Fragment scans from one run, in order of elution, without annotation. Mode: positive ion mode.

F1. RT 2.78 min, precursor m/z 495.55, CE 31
156.00 : 5
165.14 : 13
214.23 : 2
242.04 : 13
243.06 : 3
248.08 : 3
259.09 : 43
260.03 : 5
274.77 : 2
276.11 : 100
277.17 : 16
304.71 : 2
305.43 : 3
315.24 : 2
324.83 : 2
350.24 : 5
355.20 : 2
384.81 : 2
422.16 : 2
426.76 : 4
437.49 : 7
440.70 : 8
449.33 : 13
450.61 : 5
454.22 : 5
456.93 : 2
461.24 : 2
464.74 : 2
475.81 : 2
476.86 : 2
479.84 : 2
481.96 : 4
482.66 : 2
485.12 : 2
486.85 : 34
487.61 : 8

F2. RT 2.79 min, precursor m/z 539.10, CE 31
377.18 : 100

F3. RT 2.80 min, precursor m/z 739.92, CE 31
235.16 : 20
236.17 : 5
263.12 : 17
449.27 : 8
569.21 : 13
578.11 : 9
579.43 : 4
593.27 : 3
606.28 : 4
623.53 : 9
638.82 : 4
644.79 : 100
645.63 : 3
650.71 : 3
651.93 : 4
654.50 : 3
664.15 : 16
665.27 : 10
669.84 : 27
674.25 : 91
675.13 : 10
676.03 : 6
681.60 : 43
687.42 : 27
688.53 : 4
692.30 : 8
696.57 : 3
698.92 : 11
703.46 : 4
704.48 : 3
720.40 : 3
722.05 : 5
723.89 : 5
726.47 : 6
727.38 : 3
730.82 : 8

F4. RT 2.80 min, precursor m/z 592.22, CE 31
190.21 : 3
235.09 : 27
236.15 : 3
263.10 : 23
264.16 : 6
333.26 : 3
334.22 : 4
417.02 : 4
426.00 : 16
426.86 : 4
431.05 : 5
434.78 : 11
440.09 : 3
447.23 : 4
448.59 : 15
449.29 : 10
457.46 : 4
471.95 : 4
483.85 : 100
484.75 : 6
485.68 : 3
503.69 : 8
504.36 : 4
511.52 : 28
512.93 : 10
515.98 : 7
539.59 : 7
542.81 : 4
552.49 : 9
559.38 : 3
566.88 : 12
567.90 : 5
569.28 : 11
570.14 : 3
577.40 : 4
578.30 : 6

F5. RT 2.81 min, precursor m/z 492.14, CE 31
156.18 : 5
165.15 : 13
227.24 : 2
235.14 : 2
242.14 : 9
243.06 : 3
248.13 : 2
259.07 : 33
260.09 : 8
276.13 : 100
277.17 : 15
278.25 : 2
350.34 : 2
355.34 : 2
416.12 : 2
423.14 : 6
426.57 : 3
430.30 : 2
440.52 : 3
445.92 : 6
447.03 : 4
449.27 : 7
450.42 : 4
451.19 : 2
457.83 : 6
462.82 : 2
464.25 : 2
470.23 : 3
473.44 : 2
474.24 : 4
475.00 : 4
476.69 : 3
479.02 : 12
479.76 : 3
482.01 : 2
483.30 : 47

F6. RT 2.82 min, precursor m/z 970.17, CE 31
892.03 : 14
893.83 : 12
897.01 : 24
897.78 : 11
907.01 : 18
913.36 : 13
916.79 : 14
917.92 : 22
919.16 : 13
920.25 : 12
921.06 : 26
922.32 : 14
923.22 : 11
924.20 : 20
925.26 : 16
926.22 : 37
927.01 : 12
929.50 : 51
930.27 : 41
933.27 : 16
936.97 : 38
937.80 : 17
938.46 : 14
939.32 : 15
940.37 : 72
941.31 : 17
943.40 : 26
944.08 : 100
944.84 : 18
947.20 : 42
948.26 : 15
954.05 : 19
955.34 : 16
956.13 : 17
957.75 : 44
959.46 : 32

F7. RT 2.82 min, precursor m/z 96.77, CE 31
55.11 : 35
57.25 : 34
68.14 : 38
69.20 : 100
79.20 : 51

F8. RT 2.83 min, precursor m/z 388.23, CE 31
371.21 : 100

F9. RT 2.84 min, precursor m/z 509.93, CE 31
156.26 : 1
177.12 : 26
178.14 : 1
205.17 : 25
206.11 : 3
222.11 : 2
276.27 : 1
333.09 : 13
334.25 : 3
350.21 : 3
420.11 : 4
437.48 : 2
449.34 : 5
450.52 : 2
454.50 : 100
456.03 : 6
458.79 : 75
469.34 : 1
491.57 : 1
493.05 : 5
495.51 : 3
496.77 : 2
497.65 : 2
498.28 : 2
501.05 : 7

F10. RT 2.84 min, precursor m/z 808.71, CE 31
630.57 : 13
645.01 : 10
677.33 : 20
694.51 : 10
708.61 : 9
759.55 : 13
761.51 : 10
762.86 : 14
763.99 : 9
764.87 : 18
767.59 : 10
768.89 : 20
771.05 : 14
772.05 : 14
775.07 : 51
776.29 : 28
777.08 : 20
778.51 : 15
779.24 : 16
780.08 : 9
780.78 : 26
781.86 : 17
783.20 : 22
784.04 : 64
785.08 : 15
786.47 : 73
787.16 : 100
788.11 : 15
789.25 : 47
789.97 : 20
792.59 : 16
794.89 : 51
796.74 : 24
797.95 : 45
798.80 : 19
799.84 : 21

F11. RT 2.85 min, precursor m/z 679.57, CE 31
205.02 : 3
275.20 : 2
315.32 : 1
333.15 : 5
350.15 : 1
428.46 : 1
437.42 : 3
449.36 : 1
492.33 : 1
501.58 : 1
530.50 : 1
541.16 : 2
548.46 : 1
549.82 : 7
550.54 : 3
559.50 : 1
560.28 : 1
562.72 : 5
568.76 : 29
597.82 : 1
599.36 : 12
600.08 : 11
604.90 : 4
605.66 : 100
607.28 : 5
611.49 : 14
628.38 : 2
633.64 : 6
634.28 : 3
659.28 : 2
660.41 : 2
661.63 : 5
664.33 : 3
666.39 : 4
667.52 : 15
668.35 : 10

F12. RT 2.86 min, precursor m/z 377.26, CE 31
172.17 : 1
243.12 : 100
244.12 : 12
334.21 : 1
359.21 : 15
360.27 : 2

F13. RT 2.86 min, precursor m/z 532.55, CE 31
449.41 : 1
492.07 : 6
507.17 : 2
511.63 : 100
512.41 : 3
514.67 : 8
515.82 : 2
519.12 : 59
522.24 : 1
523.54 : 49
524.33 : 1
525.21 : 1

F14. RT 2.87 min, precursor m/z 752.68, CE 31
377.17 : 28
487.51 : 15
536.42 : 15
590.63 : 20
596.42 : 16
609.70 : 16
639.29 : 16
651.06 : 22
663.92 : 19
673.46 : 21
677.80 : 17
678.87 : 41
679.88 : 62
682.97 : 35
691.41 : 21
694.63 : 18
697.57 : 17
702.80 : 22
707.38 : 19
708.15 : 23
720.11 : 24
722.13 : 34
724.75 : 43
728.22 : 20
729.68 : 16
730.82 : 33
731.87 : 38
733.14 : 68
734.08 : 46
734.87 : 35
735.53 : 53
737.29 : 34
739.68 : 100
740.75 : 55
742.25 : 57
743.16 : 35

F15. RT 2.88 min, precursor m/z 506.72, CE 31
177.17 : 25
178.16 : 4
205.00 : 27
206.05 : 4
225.50 : 1
315.07 : 1
332.45 : 2
333.23 : 12
334.17 : 2
350.29 : 1
446.10 : 2
449.29 : 4
450.93 : 90
455.25 : 100
456.21 : 3
461.64 : 1
463.07 : 2
487.65 : 2
488.44 : 5
489.45 : 2
492.14 : 3
494.89 : 6
496.31 : 2
497.65 : 10
498.33 : 2

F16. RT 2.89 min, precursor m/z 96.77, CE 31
53.27 : 5
55.23 : 29
67.17 : 11
69.12 : 100
69.93 : 14
79.13 : 89
81.97 : 9
96.87 : 16

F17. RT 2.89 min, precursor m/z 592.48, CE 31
181.10 : 3
217.15 : 9
245.12 : 17
301.77 : 2
319.23 : 3
341.38 : 3
359.27 : 2
398.16 : 2
416.18 : 6
441.28 : 2
449.30 : 2
483.58 : 3
484.47 : 2
518.18 : 2
522.92 : 2
526.76 : 8
527.58 : 2
528.25 : 2
531.39 : 26
532.28 : 3
535.85 : 2
545.12 : 2
546.25 : 4
547.29 : 2
553.33 : 8
558.67 : 7
559.43 : 100
560.56 : 3
563.19 : 13
564.26 : 2
572.78 : 4
573.42 : 2
574.62 : 4
575.61 : 2
579.19 : 35
583.42 : 46

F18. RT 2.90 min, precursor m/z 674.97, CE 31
205.07 : 7
205.98 : 2
315.14 : 2
333.21 : 17
334.31 : 2
430.24 : 4
488.50 : 2
534.05 : 3
542.96 : 18
543.92 : 3
554.98 : 2
558.13 : 10
559.33 : 3
564.00 : 37
564.84 : 5
588.20 : 2
594.90 : 20
595.65 : 7
599.61 : 8
600.70 : 100
601.41 : 70
605.68 : 5
606.70 : 24
629.11 : 19
631.74 : 2
632.67 : 2
633.46 : 3
638.13 : 3
651.80 : 2
654.87 : 2
655.72 : 2
656.57 : 3
658.94 : 8
659.79 : 3
662.60 : 12
663.40 : 19

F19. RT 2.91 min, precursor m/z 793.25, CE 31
332.13 : 5
359.32 : 5
377.14 : 31
378.21 : 7
431.17 : 12
448.22 : 12
449.15 : 6
459.10 : 7
476.32 : 13
502.26 : 5
530.15 : 8
547.19 : 8
551.53 : 7
569.09 : 6
644.68 : 75
645.56 : 10
662.28 : 7
664.08 : 15
674.50 : 8
681.72 : 25
687.21 : 15
698.84 : 6
735.57 : 11
736.33 : 20
736.95 : 9
739.80 : 100
740.69 : 15
755.41 : 67
756.33 : 19
768.31 : 12
773.22 : 11
774.34 : 11
775.56 : 5
779.46 : 15
780.28 : 9
781.77 : 13

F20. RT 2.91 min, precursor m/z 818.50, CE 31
315.15 : 4
377.30 : 6
450.17 : 4
460.28 : 8
478.10 : 7
549.20 : 4
559.18 : 20
560.20 : 11
569.27 : 9
577.24 : 13
613.20 : 7
630.22 : 8
631.36 : 6
644.71 : 53
645.70 : 5
648.16 : 6
663.74 : 6
681.69 : 18
687.53 : 9
699.36 : 6
736.15 : 9
744.81 : 4
755.43 : 31
756.27 : 9
763.78 : 17
764.52 : 11
768.33 : 100
769.31 : 15
770.00 : 6
771.59 : 5
787.25 : 5
793.22 : 38
793.95 : 21
795.51 : 7
802.67 : 7
806.98 : 5

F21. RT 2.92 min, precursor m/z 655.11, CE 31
201.00 : 3
277.98 : 3
315.11 : 2
377.28 : 4
450.25 : 2
478.16 : 7
479.11 : 2
483.80 : 14
484.57 : 4
511.47 : 8
515.93 : 2
533.04 : 2
552.71 : 4
559.16 : 7
560.27 : 4
563.15 : 2
567.04 : 5
577.21 : 7
578.27 : 4
583.74 : 2
591.57 : 3
593.05 : 3
595.55 : 9
596.92 : 2
605.72 : 2
606.49 : 2
611.57 : 3
614.77 : 6
623.21 : 5
627.58 : 4
628.23 : 2
630.23 : 5
631.23 : 7
638.99 : 2
644.83 : 100
646.02 : 4

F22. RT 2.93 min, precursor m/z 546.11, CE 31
173.11 : 9
201.12 : 15
250.12 : 6
278.04 : 9
289.08 : 10
316.19 : 5
430.26 : 5
442.49 : 12
443.14 : 5
446.77 : 5
453.77 : 5
460.17 : 5
476.58 : 23
478.08 : 16
479.02 : 5
483.44 : 10
484.06 : 100
487.67 : 5
495.38 : 6
498.83 : 30
502.24 : 21
509.67 : 12
511.21 : 31
511.86 : 39
515.26 : 12
515.88 : 63
517.89 : 5
518.62 : 5
521.91 : 59
523.13 : 8
525.40 : 32
529.43 : 5
532.58 : 43
533.95 : 8
535.50 : 16
536.24 : 60

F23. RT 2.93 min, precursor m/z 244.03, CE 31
197.99 : 100
199.01 : 3
226.94 : 7

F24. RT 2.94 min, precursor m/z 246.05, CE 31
198.03 : 2
199.26 : 14
200.01 : 100
200.99 : 7
228.92 : 11

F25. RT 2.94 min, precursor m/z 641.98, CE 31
245.03 : 4
286.20 : 4
350.23 : 2
359.13 : 2
387.26 : 3
415.19 : 4
416.26 : 3
493.28 : 10
494.21 : 3
512.21 : 4
529.29 : 8
538.67 : 2
550.01 : 5
559.76 : 2
562.47 : 11
563.12 : 5
568.80 : 100
570.02 : 4
571.39 : 2
586.09 : 6
587.30 : 2
590.44 : 4
594.96 : 15
599.40 : 18
605.45 : 42
606.30 : 10
608.37 : 3
611.27 : 18
612.53 : 9
613.17 : 3
616.90 : 6
617.59 : 3
626.04 : 4
627.91 : 3
628.83 : 4
633.00 : 16

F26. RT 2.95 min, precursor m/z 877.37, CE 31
518.04 : 53
567.73 : 13
600.00 : 18
640.62 : 12
649.60 : 25
665.33 : 27
666.20 : 28
693.46 : 86
699.12 : 26
700.04 : 15
715.16 : 17
716.88 : 23
717.55 : 30
720.11 : 17
726.21 : 96
726.99 : 55
782.68 : 17
783.80 : 23
785.51 : 14
791.80 : 100
792.71 : 14
801.80 : 28
813.12 : 13
813.85 : 16
814.89 : 17
818.59 : 15
824.59 : 35
830.83 : 55
832.70 : 52
833.58 : 16
838.63 : 14
840.81 : 42
852.34 : 26
858.30 : 11
862.83 : 18
863.72 : 18

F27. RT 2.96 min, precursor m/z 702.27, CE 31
268.19 : 2
396.02 : 3
414.17 : 3
444.91 : 3
495.27 : 5
513.33 : 5
517.96 : 6
567.50 : 7
592.21 : 3
600.07 : 7
605.51 : 3
631.39 : 4
641.62 : 3
642.29 : 2
643.49 : 3
644.20 : 2
649.59 : 9
655.13 : 4
656.74 : 3
657.93 : 5
661.62 : 8
664.02 : 4
664.82 : 25
665.57 : 100
666.62 : 19
678.48 : 3
679.21 : 4
681.15 : 3
682.40 : 12
683.20 : 3
684.14 : 15
687.30 : 6
688.06 : 4
689.88 : 2
691.03 : 3
693.28 : 7

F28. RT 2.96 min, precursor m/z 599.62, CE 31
181.04 : 3
217.26 : 8
226.76 : 2
244.31 : 2
245.09 : 17
246.18 : 2
341.12 : 2
359.15 : 2
416.15 : 5
449.29 : 2
493.12 : 6
518.37 : 2
528.31 : 2
529.44 : 2
530.30 : 2
533.95 : 7
535.17 : 3
538.52 : 25
540.14 : 2
545.27 : 2
546.14 : 4
549.97 : 5
556.79 : 2
560.72 : 3
561.89 : 6
563.06 : 11
566.15 : 5
568.72 : 100
569.93 : 4
570.83 : 3
579.23 : 2
580.07 : 2
581.25 : 2
586.20 : 33
587.17 : 2
590.47 : 48

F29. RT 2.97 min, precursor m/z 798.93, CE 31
416.21 : 12
518.33 : 12
527.16 : 8
528.19 : 10
535.26 : 6
541.94 : 6
546.20 : 9
549.97 : 11
563.25 : 17
605.53 : 9
606.68 : 15
673.42 : 12
674.35 : 18
675.37 : 15
679.44 : 11
691.17 : 16
692.33 : 9
711.52 : 24
717.30 : 39
718.03 : 23
739.07 : 23
747.18 : 12
748.61 : 9
753.03 : 33
754.27 : 37
755.26 : 14
758.20 : 6
760.53 : 35
761.40 : 8
764.07 : 8
772.25 : 7
774.81 : 11
781.12 : 9
783.66 : 12
787.10 : 100
787.95 : 18

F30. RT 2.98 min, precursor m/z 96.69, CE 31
55.12 : 21
67.21 : 14
69.11 : 100
79.16 : 60
81.09 : 16

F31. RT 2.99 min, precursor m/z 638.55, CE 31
245.19 : 7
286.11 : 6
319.24 : 5
415.08 : 9
430.35 : 9
445.96 : 5
482.44 : 4
488.59 : 6
512.14 : 5
529.19 : 12
530.32 : 3
543.44 : 4
547.25 : 3
558.01 : 17
562.75 : 4
564.07 : 100
569.23 : 11
570.23 : 3
586.28 : 3
587.10 : 4
591.54 : 11
592.48 : 4
595.90 : 33
600.48 : 24
601.09 : 40
602.10 : 6
604.40 : 8
606.38 : 11
607.16 : 11
609.24 : 10
613.41 : 5
622.52 : 8
623.51 : 3
625.13 : 5
627.33 : 4
629.61 : 17

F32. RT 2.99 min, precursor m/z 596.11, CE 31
181.06 : 2
217.14 : 11
244.38 : 2
245.13 : 22
246.15 : 3
319.22 : 2
341.15 : 3
342.11 : 3
359.08 : 4
416.12 : 8
417.23 : 2
488.67 : 6
500.33 : 3
518.09 : 3
526.09 : 3
528.18 : 4
530.69 : 8
534.91 : 41
543.22 : 3
545.43 : 3
546.30 : 6
557.12 : 2
557.98 : 10
558.99 : 4
561.24 : 4
563.06 : 20
564.00 : 100
564.99 : 17
567.17 : 6
568.50 : 5
569.62 : 5
576.22 : 4
577.36 : 2
582.71 : 41
586.34 : 3
586.99 : 58

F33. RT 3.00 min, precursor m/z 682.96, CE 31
235.14 : 73
236.27 : 15
263.09 : 63
264.07 : 11
449.13 : 27
550.06 : 20
560.28 : 11
562.51 : 16
563.16 : 9
566.02 : 8
568.48 : 100
569.10 : 91
570.35 : 11
578.22 : 28
599.29 : 17
605.52 : 93
606.67 : 12
611.23 : 38
612.80 : 42
613.59 : 11
614.74 : 8
617.16 : 70
641.14 : 7
642.06 : 26
644.04 : 8
644.75 : 7
646.98 : 7
648.39 : 16
660.25 : 20
661.17 : 8
663.65 : 9
668.78 : 10
669.72 : 8
671.21 : 7
673.31 : 35
674.08 : 8

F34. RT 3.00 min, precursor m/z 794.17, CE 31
319.17 : 6
416.22 : 10
518.16 : 11
528.18 : 7
543.10 : 21
546.12 : 12
563.21 : 15
564.07 : 6
600.03 : 8
605.41 : 7
629.20 : 7
667.78 : 8
668.46 : 9
673.55 : 14
674.35 : 28
675.23 : 10
691.20 : 19
706.58 : 15
707.50 : 10
712.74 : 59
713.70 : 9
732.20 : 20
742.48 : 10
743.55 : 13
748.54 : 17
749.58 : 22
750.29 : 14
753.48 : 8
755.81 : 29
759.05 : 8
759.80 : 8
767.68 : 15
776.15 : 16
777.21 : 11
781.79 : 16
782.47 : 100

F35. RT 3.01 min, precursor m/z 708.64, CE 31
220.15 : 12
237.13 : 60
238.18 : 11
269.13 : 12
336.24 : 65
337.40 : 7
364.25 : 7
465.21 : 19
477.23 : 14
495.25 : 100
496.37 : 20
502.79 : 8
543.00 : 6
552.43 : 8
578.31 : 28
579.29 : 6
594.48 : 18
638.15 : 6
648.48 : 7
655.93 : 9
659.09 : 47
660.10 : 6
661.33 : 11
662.27 : 6
665.08 : 75
669.70 : 8
670.76 : 9
671.41 : 12
675.82 : 71
679.38 : 20
680.41 : 6
692.32 : 6
693.17 : 23
694.09 : 8
697.01 : 35
697.72 : 14

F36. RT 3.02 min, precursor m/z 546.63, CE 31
235.21 : 67
236.14 : 14
263.12 : 67
264.16 : 14
334.14 : 12
346.56 : 11
375.20 : 19
426.07 : 50
426.80 : 100
434.62 : 24
435.46 : 17
440.10 : 34
440.82 : 12
447.12 : 7
448.87 : 98
450.50 : 14
454.56 : 18
457.38 : 7
458.76 : 35
491.28 : 10
493.41 : 11
495.61 : 62
496.57 : 7
499.70 : 9
501.85 : 15
504.12 : 58
505.14 : 21
506.55 : 9
509.78 : 20
512.92 : 50
513.91 : 10
525.87 : 8
527.25 : 9
530.15 : 8
534.23 : 57
535.70 : 22

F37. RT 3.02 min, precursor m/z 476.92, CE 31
205.24 : 2
216.98 : 2
227.20 : 2
245.12 : 6
259.48 : 4
260.22 : 2
268.28 : 6
269.09 : 2
282.13 : 4
290.59 : 2
314.57 : 2
319.42 : 3
323.52 : 2
324.40 : 2
328.64 : 3
329.30 : 4
332.10 : 2
332.89 : 2
333.88 : 1
337.59 : 26
346.21 : 56
347.26 : 5
416.22 : 7
423.33 : 100
424.68 : 3
426.88 : 2
432.47 : 2
433.47 : 3
446.41 : 2
449.27 : 4
450.57 : 8
451.42 : 6
455.42 : 16
459.30 : 3
466.32 : 11
467.13 : 2

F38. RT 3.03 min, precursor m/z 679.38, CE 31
235.24 : 45
263.09 : 44
264.20 : 6
334.11 : 9
430.24 : 4
449.21 : 18
488.43 : 10
542.88 : 7
543.63 : 5
557.93 : 10
560.15 : 6
562.69 : 7
564.03 : 100
564.90 : 5
578.41 : 8
599.52 : 4
600.83 : 42
605.39 : 4
606.44 : 16
607.18 : 19
609.28 : 33
613.73 : 45
633.35 : 4
634.27 : 4
638.62 : 16
642.21 : 5
644.96 : 7
650.06 : 6
652.27 : 4
655.43 : 23
656.48 : 12
657.42 : 6
664.42 : 4
665.71 : 6
668.38 : 16
669.20 : 6

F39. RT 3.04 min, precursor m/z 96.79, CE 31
55.05 : 54
68.06 : 6
69.21 : 75
70.09 : 3
77.75 : 4
78.99 : 100
97.07 : 34

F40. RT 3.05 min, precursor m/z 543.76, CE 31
235.13 : 81
236.22 : 10
263.07 : 73
264.12 : 15
333.16 : 11
334.07 : 13
346.56 : 7
375.24 : 18
417.38 : 12
423.30 : 100
424.03 : 8
426.08 : 55
426.85 : 21
430.91 : 9
434.65 : 24
435.37 : 7
439.94 : 32
440.89 : 23
447.06 : 12
448.89 : 92
450.07 : 16
450.86 : 16
455.27 : 27
488.53 : 33
492.05 : 75
495.80 : 7
499.10 : 12
504.19 : 62
504.93 : 33
506.26 : 41
512.83 : 80
521.75 : 11
524.58 : 9
526.29 : 12
530.59 : 17
532.85 : 32

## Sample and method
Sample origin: Rattus norvegicus
Mass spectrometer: Thermo Q Exactive Orbitrap
Study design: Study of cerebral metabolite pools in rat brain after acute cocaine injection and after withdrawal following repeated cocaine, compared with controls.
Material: brain tissue
Method: positive mode, reversed phase C18-PFP
Sample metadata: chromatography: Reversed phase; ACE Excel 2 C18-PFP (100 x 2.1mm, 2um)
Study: Cocaine administration and withdrawal
Repository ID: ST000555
